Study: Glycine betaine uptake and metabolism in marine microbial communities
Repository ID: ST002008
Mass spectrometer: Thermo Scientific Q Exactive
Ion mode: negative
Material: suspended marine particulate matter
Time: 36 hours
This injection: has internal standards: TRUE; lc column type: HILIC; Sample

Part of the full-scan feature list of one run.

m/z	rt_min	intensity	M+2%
198.9556	18.26	1.1e5	-
248.9223	18.28	1.3e5	-
227.9996	18.29	2.3e5	-
60.9668	18.31	3.7e5	-
73.0283	18.31	1.9e5	-
165.0186	18.34	1.1e5	-
60.8695	18.36	6.5e5	-
129.0911	18.36	1.2e5	-
256.9112	18.37	1.6e5	-
72.0079	18.39	1.4e5	-
137.9395	18.39	1.0e5	-
132.9834	18.40	5.6e5	-
105.0447	18.40	5.1e5	-
130.0401	18.40	4.2e5	-
265.9104	18.40	1.8e5	-
171.1383	18.40	1.1e5	-
190.0730	18.47	1.2e5	-
338.8966	18.47	1.1e5	-
165.0187	18.48	1.1e5	-
138.0663	18.50	2.2e5	-
144.0558	18.50	1.6e5	-
122.0349	18.51	4.8e5	-
159.0669	18.51	3.6e5	-
186.0781	18.51	2.7e5	-
173.0825	18.51	1.6e5	-
160.0507	18.51	1.4e5	-
236.9150	18.51	1.4e5	-
146.0715	18.51	1.3e5	-
140.0456	18.51	1.3e5	-
136.0507	18.53	6.9e5	-
148.0508	18.53	6.4e5	-
163.0618	18.53	5.5e5	-
134.0351	18.53	5.4e5	-
65.0134	18.53	5.3e5	-
61.0269	18.53	3.3e5	-
137.0347	18.53	2.2e5	-
108.0192	18.53	2.2e5	-
84.0079	18.53	1.9e5	-
202.0732	18.53	1.9e5	-
149.0461	18.53	1.8e5	-
76.0028	18.53	1.7e5	-
139.0503	18.53	1.5e5	-
275.9085	18.53	1.1e5	-
116.0244	18.53	1.0e5	-
146.0350	18.53	8.7e4	-
232.9239	18.56	1.2e5	-
113.0346	18.56	1.2e5	-
105.9348	18.57	1.5e5	-
80.0105	18.57	1.5e5	-
117.0183	18.57	1.2e5	-
80.9156	18.57	1.0e5	-
92.0494	18.59	1.6e5	-
157.0512	18.61	3.2e5	-
161.0460	18.61	2.0e5	-
134.9809	18.61	1.9e5	-
94.0286	18.61	1.3e5	-
119.0241	18.61	1.3e5	-
222.9298	18.61	1.2e5	-
223.9250	18.61	1.2e5	-
138.0187	18.61	1.0e5	-
61.0168	18.62	3.5e5	-
214.9334	18.62	2.0e5	-
111.0189	18.62	1.6e5	-
339.9045	18.62	9.9e4	-
171.1383	18.62	9.8e4	-
245.9139	18.64	1.9e5	-
192.9718	18.64	9.3e4	-
123.9010	18.68	1.8e5	-
157.0111	18.68	1.4e5	-
88.0028	18.75	1.2e5	-
173.1038	18.76	2.2e5	-
63.9995	18.76	1.5e5	-
160.0509	18.76	1.2e5	-
119.0240	18.78	1.1e5	-
146.0714	18.78	1.0e5	-
149.0460	18.81	1.5e5	-
129.0912	18.81	1.4e5	-
216.0888	18.81	1.2e5	-
96.0080	18.81	9.6e4	-
256.8902	18.81	9.1e4	-
174.9737	18.83	1.2e5	-
101.0233	18.84	1.4e5	-
112.9846	18.84	1.1e5	-
129.0547	18.84	9.1e4	-
132.9834	18.86	5.2e5	-
286.8892	18.86	1.3e5	-
100.0393	18.86	1.2e5	-
102.0549	18.87	9.0e4	-
61.0043	18.89	2.5e5	-
97.0396	18.89	1.7e5	-
314.8816	18.92	1.5e5	-
232.9242	18.92	1.4e5	-
137.9396	18.92	1.3e5	-
315.8840	18.94	1.2e5	-
88.0028	18.95	1.6e5	-
61.0271	18.97	4.3e5	-
80.0105	18.97	1.5e5	-
338.8964	18.97	1.5e5	-
198.9556	18.97	1.2e5	-
173.0462	18.98	1.6e5	-
